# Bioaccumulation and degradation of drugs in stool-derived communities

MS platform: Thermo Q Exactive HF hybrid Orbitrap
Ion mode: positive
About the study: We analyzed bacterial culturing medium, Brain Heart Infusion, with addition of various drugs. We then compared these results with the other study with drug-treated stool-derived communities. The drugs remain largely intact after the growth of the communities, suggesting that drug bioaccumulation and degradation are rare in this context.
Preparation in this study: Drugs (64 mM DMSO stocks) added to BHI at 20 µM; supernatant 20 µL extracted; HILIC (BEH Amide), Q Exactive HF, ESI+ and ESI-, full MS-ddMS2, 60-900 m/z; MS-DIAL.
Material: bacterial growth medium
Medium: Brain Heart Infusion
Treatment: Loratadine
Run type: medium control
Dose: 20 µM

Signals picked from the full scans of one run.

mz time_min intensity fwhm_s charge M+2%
180.1594 0.34 1.5e6 13 - -
364.7975 0.34 1.5e6 2 - -
157.9739 0.34 1.5e6 2 - -
142.9912 0.34 1.3e6 5 - -
145.9792 0.34 1.2e6 1 - -
286.8913 0.34 1.1e6 2 - -
327.9180 0.34 1.1e6 3 - -
357.8234 0.34 9.7e5 2 - -
128.9509 0.34 9.1e5 3 - -
100.9325 0.34 9.1e5 2 - -
355.8762 0.34 8.0e5 3 - -
291.8845 0.34 7.9e5 2 - -
130.0976 0.34 7.4e5 1 - -
314.8497 0.34 6.0e5 2 - -
98.9618 0.34 5.2e5 3 - -
361.8193 0.34 5.0e5 1 - -
462.7273 0.34 5.0e5 2 - -
163.9650 0.34 4.9e5 1 - -
304.9025 0.34 4.5e5 2 - -
313.9287 0.34 4.4e5 3 - -
112.9561 0.34 4.3e5 2 - -
131.9300 0.34 4.3e5 2 - -
210.0584 0.34 4.3e5 2 - -
377.8294 0.34 4.1e5 2 - -
282.8834 0.34 4.1e5 1 - -
279.1591 0.34 4.0e5 3 - -
384.8084 0.34 4.0e5 1 - -
147.9774 0.34 4.0e5 2 - -
368.7939 0.34 3.8e5 2 - -
299.9126 0.34 3.6e5 2 - -
110.0230 0.34 3.3e5 2 - -
137.9878 0.34 3.2e5 4 - -
140.9958 0.35 2.5e6 5 - -
181.9883 0.35 2.4e6 7 - -
332.9108 0.35 8.2e5 3 - -
137.0000 0.35 6.7e5 7 - -
309.8952 0.35 5.5e5 2 - -
125.9724 0.35 4.5e5 4 - -
623.6837 0.35 3.8e5 1 - -
199.0005 0.35 3.7e5 3 - -
230.1398 0.35 3.3e5 3 - -
536.1655 0.36 1.9e6 2 1 30
166.0975 0.36 1.8e6 4 - -
708.5116 0.36 1.2e6 2 1 -
199.1886 0.36 1.1e6 14 - -
107.0705 0.36 1.0e6 4 - -
610.1840 0.36 5.7e5 2 - -
628.5510 0.36 4.8e5 2 - -
692.3448 0.36 4.5e5 2 - -
160.9645 0.36 3.1e5 3 - -
589.3969 0.36 3.3e6 2 1 9
90.0553 0.36 2.7e6 2 - -
125.0711 0.36 1.7e6 4 - -
405.8243 0.36 1.2e6 3 - -
680.4805 0.36 6.7e5 2 1 -
129.9587 0.36 6.6e5 7 - -
119.0898 0.36 4.6e5 4 - -
663.4531 0.36 4.5e5 2 - -
185.9833 0.36 4.3e5 6 - -
449.8142 0.36 3.9e5 2 - -
391.2843 0.36 3.5e5 2 - -
565.5664 0.36 3.2e5 2 - -
124.0870 0.37 3.4e6 8 1 -
433.8189 0.37 7.5e5 3 - -
400.8453 0.37 5.7e5 3 - -
688.6090 0.37 4.5e5 2 - -
358.2013 0.38 9.3e5 2 - -
660.5774 0.38 5.0e5 2 - -
228.0075 0.38 4.8e5 7 - -
207.1241 0.38 4.7e5 12 - -
183.9845 0.38 4.3e5 2 - -
569.4060 0.38 3.6e6 2 1 -
351.2351 0.38 2.1e6 2 - -
87.0444 0.38 1.9e6 2 - -
205.1435 0.38 1.5e6 2 - -
477.3649 0.38 1.2e6 1 - -
338.3417 0.38 8.5e5 2 - -
605.3917 0.38 8.1e5 2 - -
228.1959 0.38 4.9e5 6 - -
158.1540 0.38 4.5e5 4 - -
346.2222 0.38 3.5e5 2 - -
180.0219 0.38 3.0e5 3 - -
600.1919 0.39 2.7e6 2 - -
179.1543 0.39 1.9e6 2 - -
213.1386 0.39 1.5e6 2 - -
226.0121 0.39 1.1e6 6 - -
169.9773 0.39 1.0e6 7 - -
220.1696 0.39 9.2e5 2 - -
155.1179 0.39 6.4e5 4 - -
188.1281 0.39 5.6e5 2 - -
182.9927 0.39 5.2e5 4 - -
239.1279 0.39 4.5e5 2 - -
421.2503 0.39 4.1e5 2 - -
384.3472 0.39 3.5e5 3 - -
106.0501 0.39 3.2e5 4 - -
559.1650 0.40 2.5e6 2 1 -
172.9563 0.40 2.5e6 2 - -
130.0500 0.40 2.1e6 2 - -
248.1477 0.40 1.8e6 2 - -
359.3159 0.40 1.7e6 2 - -
500.2669 0.40 1.2e6 2 - -
174.9533 0.40 8.0e5 1 - -
147.1128 0.40 7.5e5 6 - -
217.1069 0.40 7.3e5 1 - -
148.0604 0.40 5.9e5 7 - -
199.9753 0.40 4.1e5 4 - -
211.0866 0.40 3.8e6 2 1 -
96.0374 0.40 3.8e6 2 - -
331.2845 0.40 3.6e6 2 - -
222.1852 0.40 2.5e6 3 1 -
234.1320 0.40 2.4e6 2 2 -
355.2841 0.40 1.8e6 2 - -
135.0917 0.40 1.4e6 2 - -
472.2355 0.40 1.1e6 2 - -
348.3112 0.40 1.0e6 3 - -
175.1190 0.40 7.8e5 6 - -
313.2738 0.40 7.4e5 2 - -
202.1227 0.40 6.5e5 14 - -
354.9319 0.40 4.1e5 6 - -
96.2879 0.41 3.6e6 2 - -
531.1344 0.41 2.6e6 2 - -
445.0736 0.41 2.5e6 2 1 81
572.1609 0.41 2.5e6 2 1 22
345.2638 0.41 2.0e6 1 - -
385.2606 0.41 1.7e6 2 - -
373.2950 0.41 1.5e6 2 - -
96.5367 0.41 1.2e6 2 - -
401.2398 0.41 1.1e6 1 - -
64.0163 0.41 8.2e5 2 - -
376.3422 0.41 7.9e5 2 - -
96.5386 0.41 7.6e5 2 - -
341.9237 0.41 6.4e5 12 - -
337.1107 0.41 6.4e5 2 - -
381.1376 0.41 6.0e5 2 - -
70.0656 0.41 5.6e5 14 - -
92.0372 0.41 4.0e5 12 - -
95.0859 0.41 3.1e5 4 - -
362.2902 0.42 4.3e6 2 - -
119.0858 0.42 1.7e6 1 - -
149.1173 0.42 1.0e6 1 - -
311.1854 0.42 8.6e5 2 - -
251.1855 0.42 7.4e5 3 - -
150.0914 0.42 6.9e5 3 - -
207.1856 0.42 2.8e6 2 - -
138.0914 0.42 2.5e6 2 - -
368.1269 0.42 1.8e6 2 - -
184.1333 0.42 1.6e6 2 - -
170.1176 0.42 1.5e6 2 - -
130.1592 0.42 1.3e6 2 - -
102.0916 0.42 1.3e6 2 - -
227.1543 0.42 1.2e6 2 - -
151.0754 0.42 1.2e6 2 - -
182.1177 0.42 1.1e6 3 - -
230.1175 0.42 1.1e6 2 - -
164.1071 0.42 1.0e6 3 - -
194.1177 0.42 9.3e5 2 - -
267.1703 0.42 9.1e5 2 - -
229.1336 0.42 8.2e5 3 - -
418.2337 0.42 7.9e5 2 - -
97.0652 0.42 7.1e5 3 - -
91.0546 0.42 6.1e5 4 - -
107.5176 0.42 5.9e5 3 - -
224.1281 0.42 5.3e5 5 - -
89.0601 0.42 5.2e5 13 - -
200.1070 0.42 4.9e5 2 - -
235.1076 0.42 4.9e5 2 - -
186.1488 0.42 4.7e5 5 - -
115.0756 0.42 4.6e5 3 - -
327.0082 0.42 4.5e5 7 - -
181.9930 0.42 4.5e5 7 - -
152.9949 0.42 4.1e5 3 - -
222.1125 0.42 3.6e5 3 - -
193.1700 0.43 3.6e6 3 - -
88.1125 0.43 3.4e6 3 - -
200.9958 0.43 3.3e6 13 - -
181.1336 0.43 3.2e6 2 - -
111.0205 0.43 3.2e6 2 - -
325.2274 0.43 3.1e6 2 - -
326.9201 0.43 3.0e6 2 3 -
227.1754 0.43 3.0e6 2 - -
110.5221 0.43 2.8e6 2 - -
213.1597 0.43 2.8e6 2 - -
89.5071 0.43 2.8e6 3 - -
399.1474 0.43 2.7e6 2 - -
116.1436 0.43 2.7e6 2 - -
224.0117 0.43 2.7e6 6 - -
231.1129 0.43 2.6e6 2 - -
210.1125 0.43 2.5e6 6 - -
430.2008 0.43 2.2e6 2 - -
118.0653 0.43 2.1e6 11 - -
393.1218 0.43 2.1e6 2 1 -
359.8188 0.43 2.1e6 2 - -
207.1130 0.43 2.0e6 2 - -
433.8192 0.43 1.9e6 1 - -
178.0863 0.43 1.7e6 2 - -
261.1599 0.43 1.7e6 1 - -
193.1337 0.43 1.6e6 2 - -
274.2740 0.43 1.6e6 2 - -
95.0607 0.43 1.5e6 2 - -
354.1111 0.43 1.4e6 2 - -
356.2545 0.43 1.4e6 1 - -
179.1180 0.43 1.3e6 3 - -
112.0182 0.43 1.3e6 2 - -
422.3475 0.43 1.3e6 2 - -
122.0717 0.43 1.3e6 2 - -
285.8935 0.43 1.2e6 3 - -
453.3074 0.43 1.2e6 1 - -
168.1019 0.43 1.2e6 9 - -
405.8246 0.43 1.1e6 2 - -
196.1333 0.43 1.1e6 2 - -
140.0706 0.43 1.0e6 3 - -
327.9184 0.43 9.9e5 2 - -
195.1492 0.43 9.7e5 2 - -
136.0758 0.43 9.4e5 5 - -
219.1127 0.43 9.2e5 2 - -
332.9110 0.43 9.2e5 2 - -
256.1591 0.43 9.1e5 1 - -
241.1699 0.43 9.1e5 2 - -
218.1177 0.43 8.8e5 2 - -
205.0171 0.43 8.3e5 2 - -
83.0608 0.43 8.2e5 3 - -
196.0969 0.43 8.0e5 9 - -
336.2020 0.43 7.8e5 2 - -
350.0999 0.43 7.7e5 2 - -
246.8625 0.43 7.7e5 2 - -
342.1811 0.43 7.6e5 2 - -
505.7497 0.43 7.2e5 2 - -
301.2125 0.43 7.1e5 2 - -
212.1415 0.43 7.0e5 2 - -
122.0602 0.43 6.9e5 2 - -
166.1228 0.43 6.9e5 2 - -
135.0839 0.43 6.7e5 1 - -
247.1442 0.43 6.7e5 2 - -
215.1180 0.43 6.5e5 2 - -
182.9758 0.43 6.5e5 2 - -
175.0867 0.43 6.4e5 2 - -
160.0969 0.43 6.0e5 2 - -
169.1336 0.43 5.9e5 2 - -
186.1125 0.43 5.8e5 5 - -
286.8923 0.43 5.6e5 2 - -
191.1180 0.43 5.5e5 3 - -
364.7981 0.43 5.0e5 2 - -
120.0257 0.43 4.9e5 3 - -
400.8449 0.43 4.6e5 2 - -
318.7923 0.43 3.9e5 3 - -
87.1002 0.43 3.2e5 8 - -
386.0799 0.44 2.6e6 3 1 -
65.0061 0.44 1.1e6 3 - -
287.1965 0.44 1.1e6 2 - -
532.0104 0.44 8.3e5 1 - -
354.2386 0.44 7.7e5 2 - -
61.2815 0.44 6.7e5 2 - -
61.2825 0.44 5.1e5 1 - -
127.0391 0.44 4.0e5 2 - -
218.1023 0.44 3.6e5 3 - -
257.1286 0.44 3.3e5 2 - -
130.0653 0.44 3.2e5 5 - -
183.1128 0.44 2.9e6 7 - -
158.0812 0.44 1.4e6 9 - -
146.0812 0.44 8.4e5 3 - -
91.0216 0.44 7.7e5 2 - -
169.0608 0.44 5.7e5 2 - -
160.0758 0.44 5.6e5 3 - -
384.0643 0.44 5.3e5 2 - -
311.1963 0.44 5.2e5 3 - -
306.1214 0.44 4.6e5 4 - -
324.0642 0.44 4.0e5 2 - -
161.0710 0.44 3.5e5 2 - -
163.0866 0.44 3.4e5 7 - -
335.1597 0.44 3.3e5 4 - -
154.1227 0.44 3.0e5 2 - -
329.0253 0.45 4.2e6 3 1 -
370.0520 0.45 2.0e6 3 1 -
151.0866 0.45 1.7e6 8 - -
107.0528 0.45 9.3e5 2 - -
300.1708 0.45 6.9e5 3 - -
192.1131 0.45 6.8e5 7 - -
215.1390 0.45 6.2e5 7 - -
358.1762 0.45 5.4e5 3 - -
127.0867 0.45 5.3e5 3 - -
189.1023 0.45 4.7e5 2 - -
515.9824 0.45 4.4e5 2 - -
115.1232 0.45 4.2e5 3 - -
220.1445 0.45 2.6e6 3 1 -
188.0930 0.45 2.1e6 3 - -
133.0761 0.45 1.6e6 2 - -
124.0759 0.45 1.6e6 3 - -
108.0811 0.45 1.1e6 2 - -
130.0864 0.45 1.0e6 12 - -
286.1549 0.45 5.5e5 3 - -
268.0507 0.45 5.1e5 2 - -
336.0845 0.45 4.2e5 4 - -
119.0606 0.45 3.7e5 2 - -
326.0466 0.45 3.4e5 3 - -
410.1712 0.45 3.0e5 5 - -
115.0868 0.45 2.9e5 7 - -
128.0707 0.46 2.3e6 9 - -
385.9256 0.46 1.8e6 4 1 14
140.1070 0.46 8.1e5 3 - -
126.0551 0.46 4.8e5 6 - -
106.0502 0.46 3.7e5 7 - -
212.1006 0.46 3.1e5 2 - -
190.1186 0.46 3.0e5 2 - -
281.0219 0.47 2.6e6 5 1 15
61.0402 0.47 1.2e6 7 - -
233.1033 0.47 1.2e6 7 - -
379.1064 0.47 8.8e5 6 - -
201.9910 0.47 8.7e5 4 - -
318.8867 0.47 4.6e5 3 - -
147.9837 0.47 4.6e5 6 - -
360.0230 0.47 4.1e5 4 - -
427.0622 0.47 4.1e5 3 - -
241.9957 0.47 3.3e5 4 - -
199.9754 0.47 2.9e5 2 - -
120.0446 0.47 1.5e6 2 - -
147.0917 0.47 6.5e5 3 - -
379.9625 0.47 3.7e5 4 - -
64.0163 0.47 3.7e5 7 - -
218.1540 0.47 3.6e5 7 - -
239.9954 0.48 2.6e6 5 - -
255.0764 0.48 2.3e6 2 - -
326.0798 0.48 1.9e6 6 - -
201.1234 0.48 8.4e5 2 - -
158.1540 0.48 5.0e5 6 - -
367.1064 0.48 3.7e5 6 - -
315.1915 0.49 1.0e6 2 - -
228.1230 0.49 9.8e5 4 - -
198.1239 0.49 6.9e5 7 - -
104.0709 0.49 6.8e5 13 - -
317.2070 0.49 6.2e5 2 - -
239.0114 0.49 6.2e5 4 - -
338.3418 0.49 5.1e5 7 - -
565.5666 0.49 3.2e5 6 - -
194.1540 0.49 1.8e6 16 1 -
354.2388 0.49 1.0e6 2 - -
265.0144 0.49 4.0e5 2 - -
90.0553 0.50 2.7e6 10 - -
301.1757 0.50 1.4e6 3 - -
327.1913 0.50 8.0e5 2 - -
216.1594 0.50 6.8e5 2 - -
100.1124 0.50 3.5e5 8 - -
214.1437 0.50 3.4e5 4 - -
197.0008 0.51 4.3e6 2 - -
155.9742 0.51 1.5e6 2 - -
138.0550 0.51 1.5e6 7 - -
303.0426 0.51 1.2e6 2 - -
199.0010 0.51 9.1e5 2 - -
407.9463 0.51 5.8e5 2 - -
442.9837 0.51 5.0e5 4 - -
173.9851 0.51 4.7e5 4 - -
537.5351 0.51 3.8e5 7 - -
301.9044 0.51 3.6e5 2 - -
115.0949 0.51 3.6e5 6 - -
200.1646 0.51 3.0e5 7 - -
253.1547 0.52 9.4e5 4 - -
340.2232 0.52 8.5e5 4 - -
297.0531 0.52 7.8e5 3 - -
264.1593 0.52 6.1e5 2 - -
156.1383 0.52 3.3e5 6 - -
164.0706 0.52 2.3e6 4 1 -
89.5071 0.52 1.3e6 4 - -
215.0849 0.52 9.7e5 8 - -
109.0226 0.52 7.4e5 5 - -
99.0139 0.52 4.2e5 3 - -
121.9663 0.52 3.9e5 7 - -
232.1188 0.52 2.9e5 6 - -
162.0662 0.53 4.0e6 6 - -
124.0871 0.53 3.7e6 5 1 -
116.0708 0.53 1.9e6 10 - -
121.0762 0.53 1.6e6 5 - -
120.0809 0.53 1.1e6 13 - -
209.1285 0.53 9.9e5 9 - -
150.0582 0.53 4.8e5 13 - -
258.1336 0.53 2.9e5 4 - -
257.1859 0.54 3.7e6 3 1 -
356.2544 0.54 3.7e6 3 1 -
271.2015 0.54 2.2e6 2 1 -
185.1284 0.54 1.8e6 4 - -
111.0204 0.54 1.8e6 5 - -
155.0815 0.54 1.6e6 6 - -
239.1391 0.54 1.4e6 3 - -
275.1390 0.54 1.4e6 4 - -
166.0974 0.54 1.4e6 3 - -
398.2286 0.54 1.2e6 2 - -
177.1022 0.54 1.1e6 4 - -
172.0968 0.54 1.1e6 5 - -
158.1176 0.54 1.0e6 7 - -
312.0641 0.54 9.2e5 2 - -
310.0485 0.54 8.2e5 2 - -
291.1702 0.54 7.8e5 2 - -
299.1601 0.54 7.5e5 3 - -
390.2384 0.54 7.3e5 2 - -
384.3472 0.54 7.1e5 6 - -
212.1281 0.54 6.9e5 3 - -
211.1078 0.54 6.7e5 5 - -
287.1600 0.54 6.1e5 4 - -
112.0181 0.54 6.1e5 6 - -
273.1446 0.54 6.1e5 3 - -
326.2072 0.54 5.4e5 4 - -
265.1548 0.54 5.0e5 4 - -
